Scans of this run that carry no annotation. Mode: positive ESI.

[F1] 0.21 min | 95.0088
95.009 (100), 92.993 (17), 75.000 (10), 76.928 (4), 64.994 (3), 88.951 (3), 76.994 (3), 84.961 (1)

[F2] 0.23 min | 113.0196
95.008 (100), 113.019 (96), 84.960 (54), 68.981 (19), 87.936 (13), 94.935 (10), 56.941 (5), 103.953 (5)

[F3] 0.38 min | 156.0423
156.041 (100), 128.959 (76), 112.053 (37), 98.979 (35), 137.927 (34), 78.985 (29), 61.020 (19), 95.006 (17), 138.009 (16), 120.952 (15), 89.967 (13), 138.946 (11), 102.943 (6), 84.959 (5), 121.006 (3), 129.004 (3), 61.030 (3)

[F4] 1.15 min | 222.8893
222.890 (100), 164.931 (55), 62.983 (17), 96.919 (4), 186.917 (4), 165.173 (2)

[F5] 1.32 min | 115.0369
70.065 (100), 69.067 (11), 115.037 (10)

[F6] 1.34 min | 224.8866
224.885 (100), 164.931 (21), 181.092 (19), 188.941 (7), 181.165 (1)

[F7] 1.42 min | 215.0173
215.016 (100), 98.918 (81), 98.948 (4)

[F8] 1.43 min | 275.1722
144.102 (100), 82.945 (18), 180.904 (16), 142.947 (10), 215.019 (5), 96.923 (4), 145.084 (4), 172.981 (4), 238.855 (4)

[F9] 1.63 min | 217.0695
217.069 (100), 152.905 (26), 152.944 (1)

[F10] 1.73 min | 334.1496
217.069 (100), 180.904 (15), 217.095 (14), 238.855 (11), 216.870 (10), 297.975 (10), 140.068 (9), 80.947 (7), 202.882 (6), 219.033 (5), 177.005 (4), 218.074 (4), 218.987 (4), 298.973 (4), 262.853 (4), 208.043 (3), 98.918 (3)

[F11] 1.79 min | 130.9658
84.960 (100), 130.965 (40), 70.063 (3), 102.939 (3)

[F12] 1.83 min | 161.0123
84.960 (100), 56.964 (15), 96.999 (15), 115.007 (10), 59.051 (5), 56.056 (4), 82.944 (3)

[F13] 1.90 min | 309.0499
173.013 (100), 128.987 (71), 219.019 (28), 135.003 (21), 145.017 (15), 100.992 (12), 201.007 (12), 164.978 (11), 174.993 (10), 210.986 (7), 218.928 (6), 84.962 (4), 56.966 (4)

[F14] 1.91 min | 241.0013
102.129 (100), 142.949 (91), 150.970 (87), 105.012 (21), 71.049 (16), 124.936 (16), 203.043 (15), 157.035 (13), 85.012 (11), 159.033 (10), 132.966 (7), 94.995 (4), 122.971 (3)

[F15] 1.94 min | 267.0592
267.060 (100), 176.932 (41), 122.909 (33), 201.009 (32), 176.995 (23), 173.009 (22), 135.002 (19), 256.873 (18), 158.911 (14), 130.981 (12), 102.975 (11), 130.005 (10), 164.919 (9), 80.946 (8), 159.006 (7), 176.957 (5), 122.959 (2)

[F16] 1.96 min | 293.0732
157.036 (100), 139.024 (45), 203.041 (14), 175.046 (9), 113.008 (7), 167.020 (6), 220.890 (6), 136.929 (5), 95.000 (5), 174.985 (4), 185.031 (4)

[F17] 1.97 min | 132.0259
110.012 (100), 110.972 (23), 68.050 (12), 78.998 (12), 86.973 (5), 110.049 (3), 85.871 (3)

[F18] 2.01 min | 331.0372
241.004 (100), 168.978 (68), 195.005 (58), 173.011 (40), 191.037 (27), 240.954 (22), 171.015 (22), 230.934 (20), 238.927 (16), 270.922 (16), 258.927 (13), 145.016 (11), 219.019 (10), 240.913 (10), 170.014 (8), 186.971 (8), 113.020 (7), 213.027 (5), 134.977 (5), 294.998 (5), 276.827 (5), 220.975 (5), 256.964 (5), 150.964 (4), 243.070 (4), 312.975 (4), 100.991 (3)

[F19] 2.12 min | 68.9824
68.997 (100), 69.045 (41)

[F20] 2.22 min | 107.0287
74.930 (100), 75.003 (59), 60.986 (58), 59.006 (42), 56.965 (31), 77.016 (21), 93.012 (14), 78.983 (11), 88.954 (9), 70.978 (9), 78.998 (6), 89.017 (5), 84.071 (3)

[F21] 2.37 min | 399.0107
206.983 (100), 124.991 (52), 186.993 (22), 169.034 (16), 267.004 (15), 230.980 (15), 293.019 (14), 295.000 (13), 250.013 (13), 98.977 (13), 265.025 (12), 318.997 (10), 143.003 (8), 224.992 (8), 251.006 (8), 140.987 (7), 188.975 (7), 163.974 (6), 84.958 (6), 344.898 (6), 381.026 (6), 352.913 (5), 183.042 (4), 362.812 (3)

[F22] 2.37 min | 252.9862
206.981 (100), 61.040 (86), 84.959 (21), 169.037 (18), 131.000 (16), 224.927 (15), 148.947 (13), 166.008 (11), 234.949 (10), 128.984 (9), 224.988 (7), 188.970 (6), 136.927 (6), 234.905 (4)

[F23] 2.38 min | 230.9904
124.991 (100), 167.122 (75), 213.002 (59), 103.965 (57), 150.968 (52), 153.974 (52), 168.983 (46), 91.966 (41), 126.969 (33), 96.996 (29), 115.006 (28), 129.043 (25), 148.964 (24), 82.979 (24), 122.974 (21), 152.904 (20), 214.144 (16), 84.960 (16), 186.989 (12), 153.999 (7), 150.090 (6), 169.017 (5), 127.093 (4), 167.180 (4), 97.017 (3)

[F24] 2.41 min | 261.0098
127.024 (100), 109.014 (78), 153.000 (49), 99.028 (45), 171.015 (38), 149.991 (29), 86.993 (22), 68.980 (22), 180.998 (20), 211.004 (19), 83.033 (19), 91.036 (19), 101.022 (15), 126.971 (14), 59.049 (14), 225.015 (13), 195.009 (13), 228.977 (12), 70.996 (11), 261.011 (11), 147.990 (11), 206.984 (10), 164.929 (10), 188.971 (10), 125.010 (9), 127.091 (9), 191.002 (9), 111.029 (8)

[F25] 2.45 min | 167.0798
120.954 (100), 167.080 (45), 148.960 (28), 116.992 (20), 68.981 (18), 104.948 (16), 102.941 (14), 88.953 (14), 148.982 (14), 87.064 (14), 140.925 (10), 138.963 (9), 136.979 (8), 107.989 (7), 121.955 (5), 101.079 (4), 84.959 (3)

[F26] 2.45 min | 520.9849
230.982 (100), 186.992 (33), 328.959 (31), 318.995 (25), 342.996 (24), 266.958 (23), 221.050 (23), 422.963 (19), 361.007 (19), 168.980 (19), 306.911 (19), 373.918 (18), 317.016 (18), 448.802 (16), 255.020 (15), 423.001 (15), 386.987 (14), 422.899 (14), 504.919 (14), 440.866 (13), 376.985 (13), 295.005 (12), 289.022 (12), 84.956 (11), 394.913 (10), 430.948 (10), 240.024 (9), 84.045 (8)

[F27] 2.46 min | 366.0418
236.998 (100), 132.988 (44), 130.049 (14), 177.996 (8), 218.992 (7), 174.995 (6), 280.850 (6), 103.013 (6), 147.002 (5), 146.019 (5), 276.045 (4), 190.993 (4), 192.893 (4), 262.030 (4), 347.973 (3), 263.019 (3), 218.027 (3)

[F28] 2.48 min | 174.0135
174.015 (100), 129.018 (11), 138.025 (8), 125.962 (7), 147.024 (2), 138.999 (1), 149.920 (1), 125.991 (1)

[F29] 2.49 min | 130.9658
84.959 (100), 130.965 (24), 85.049 (8), 86.010 (8), 98.982 (5)

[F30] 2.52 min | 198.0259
152.020 (100), 147.992 (31), 80.947 (26), 180.103 (24), 165.081 (18), 170.032 (17), 134.945 (16), 56.963 (11), 120.952 (8), 99.986 (8), 108.028 (5), 185.920 (4), 145.888 (4)

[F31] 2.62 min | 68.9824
68.982 (100), 68.996 (98), 69.011 (15), 68.952 (11)

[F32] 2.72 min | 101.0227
73.028 (100), 55.019 (46), 68.982 (41), 101.023 (4)

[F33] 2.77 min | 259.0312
223.010 (100), 241.024 (46), 141.000 (43), 195.011 (35), 167.016 (30), 82.946 (28), 212.981 (27), 196.010 (25), 160.974 (23), 168.940 (20), 80.950 (19), 138.967 (19), 102.970 (18), 113.008 (16), 164.930 (14), 194.965 (14), 220.967 (14), 242.093 (12), 240.962 (12), 226.936 (12), 204.909 (10), 222.961 (9), 181.001 (7), 150.974 (6), 81.036 (4), 82.969 (4)

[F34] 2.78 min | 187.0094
136.933 (100), 98.994 (84), 169.000 (75), 68.981 (46), 141.005 (31), 138.981 (18), 168.954 (13), 55.016 (11), 140.961 (7), 139.973 (7), 132.902 (6), 127.038 (6), 122.951 (5), 113.006 (5), 127.907 (4), 154.943 (4), 125.010 (4), 155.051 (3)

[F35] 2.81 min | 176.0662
176.065 (100), 84.960 (69), 156.985 (51), 159.012 (43), 158.901 (40), 139.973 (36), 141.001 (36), 74.929 (36), 88.963 (36), 120.954 (25), 136.932 (24), 99.936 (22), 113.055 (11), 128.989 (5), 157.039 (2)

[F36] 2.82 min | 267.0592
221.029 (100), 267.056 (96), 249.052 (64), 149.015 (52), 62.981 (49), 162.997 (49), 135.016 (43), 234.908 (39), 122.069 (34), 184.828 (25), 212.946 (23), 220.951 (22), 136.927 (16), 187.048 (15), 82.941 (12), 135.036 (10), 177.184 (8)

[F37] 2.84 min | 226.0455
226.046 (100), 156.958 (46), 89.954 (39), 58.063 (26), 127.039 (25), 85.014 (22), 184.980 (19), 163.050 (17), 181.976 (15), 56.964 (10), 208.903 (8), 156.983 (8), 182.004 (2)

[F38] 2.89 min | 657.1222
657.124 (100), 637.115 (30), 384.028 (27), 528.083 (11), 318.070 (8), 638.115 (8), 225.034 (7), 639.100 (6), 374.851 (5), 300.053 (5), 529.074 (5), 352.050 (5), 366.011 (5), 319.072 (5), 558.513 (5), 479.976 (5), 487.051 (4), 552.897 (4), 400.041 (3), 619.106 (3), 574.090 (3), 581.989 (3), 451.030 (3), 635.141 (2), 323.363 (2), 506.081 (2), 647.689 (2), 367.800 (2)

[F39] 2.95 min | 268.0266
268.026 (100), 251.955 (15), 137.048 (15), 250.029 (12), 132.103 (8), 222.882 (7), 136.930 (7), 232.848 (6), 249.945 (6), 249.798 (6), 153.003 (2), 96.088 (2), 231.850 (1), 251.271 (1)

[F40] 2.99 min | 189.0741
84.960 (100), 56.965 (95), 86.976 (71), 100.991 (54), 57.072 (43), 98.975 (35), 171.062 (34), 122.968 (32), 189.072 (28), 104.957 (27), 119.986 (25), 90.903 (23), 140.936 (23), 102.941 (22), 152.978 (22), 134.944 (22), 111.041 (21), 120.956 (20), 152.897 (17), 143.002 (14), 138.959 (12), 88.955 (12), 122.942 (12), 117.922 (9), 170.977 (9), 114.916 (8), 170.867 (6), 87.002 (6)

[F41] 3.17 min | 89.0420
59.031 (100), 60.987 (33), 60.958 (11), 70.978 (11), 68.981 (10), 60.972 (9), 59.008 (7), 86.952 (6), 71.929 (5), 71.067 (4), 55.937 (4)

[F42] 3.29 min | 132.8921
101.008 (100), 88.969 (25), 68.982 (18), 132.892 (9), 114.988 (6)

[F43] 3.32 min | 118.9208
101.008 (100), 118.921 (49), 86.963 (10), 62.982 (5), 100.934 (4), 68.982 (4), 57.018 (3)

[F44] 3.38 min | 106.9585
59.007 (100), 74.931 (96), 75.002 (73), 89.018 (34), 88.953 (28), 77.019 (12), 70.979 (12), 89.044 (7), 75.025 (6), 84.960 (6), 62.982 (5), 79.053 (5), 88.995 (5)

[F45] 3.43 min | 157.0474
81.951 (100), 74.933 (84), 121.011 (75), 120.953 (73), 92.900 (49), 138.931 (46), 109.064 (46), 129.101 (39), 69.019 (31), 92.978 (26), 103.003 (21), 138.967 (19), 102.942 (19), 126.968 (13), 124.925 (10), 136.928 (7), 81.985 (4)

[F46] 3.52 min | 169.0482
136.932 (100), 118.921 (41), 119.010 (19), 151.032 (11), 133.022 (7), 109.024 (6), 104.942 (4), 78.946 (4), 120.977 (4), 124.115 (3), 150.948 (3)

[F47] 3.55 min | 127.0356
127.035 (100), 95.007 (14), 109.025 (12), 108.956 (11), 110.946 (6), 81.071 (5), 109.098 (4), 84.959 (2), 98.935 (2), 69.984 (2), 96.981 (1), 107.026 (1), 95.060 (1), 94.976 (1), 76.927 (1), 81.093 (1)

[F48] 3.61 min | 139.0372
120.953 (100), 121.008 (64), 87.945 (48), 74.932 (44), 85.024 (42), 102.942 (36), 95.034 (23), 80.943 (22), 118.920 (21), 94.030 (19), 84.956 (16), 70.981 (15), 120.971 (14), 120.927 (14), 121.032 (9), 62.935 (7)

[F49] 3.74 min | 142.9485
142.949 (100), 125.003 (14), 125.025 (12), 84.961 (9), 106.956 (8), 110.945 (7), 126.962 (6), 124.972 (5), 107.028 (5), 111.044 (4), 114.944 (3), 126.003 (2), 76.930 (2), 111.007 (1), 122.017 (1), 111.142 (1), 84.998 (1)

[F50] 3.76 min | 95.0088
95.009 (100), 76.964 (15), 77.000 (9), 92.989 (8), 76.927 (5), 84.958 (4), 88.949 (4), 75.000 (3), 76.980 (2), 58.952 (2), 93.012 (1)

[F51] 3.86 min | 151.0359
151.036 (100), 132.891 (13), 132.963 (12), 133.025 (10), 89.000 (10), 118.978 (9), 80.991 (8), 118.961 (7), 123.009 (7), 119.007 (7), 122.949 (6), 86.964 (6), 84.957 (6), 132.989 (6), 141.947 (5), 136.926 (2), 84.969 (2), 117.138 (2), 115.020 (2), 123.029 (1), 119.030 (1), 89.050 (1)

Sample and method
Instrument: 6545 Q-TOF LC/MS
Sample: run type: pooled QC
Title: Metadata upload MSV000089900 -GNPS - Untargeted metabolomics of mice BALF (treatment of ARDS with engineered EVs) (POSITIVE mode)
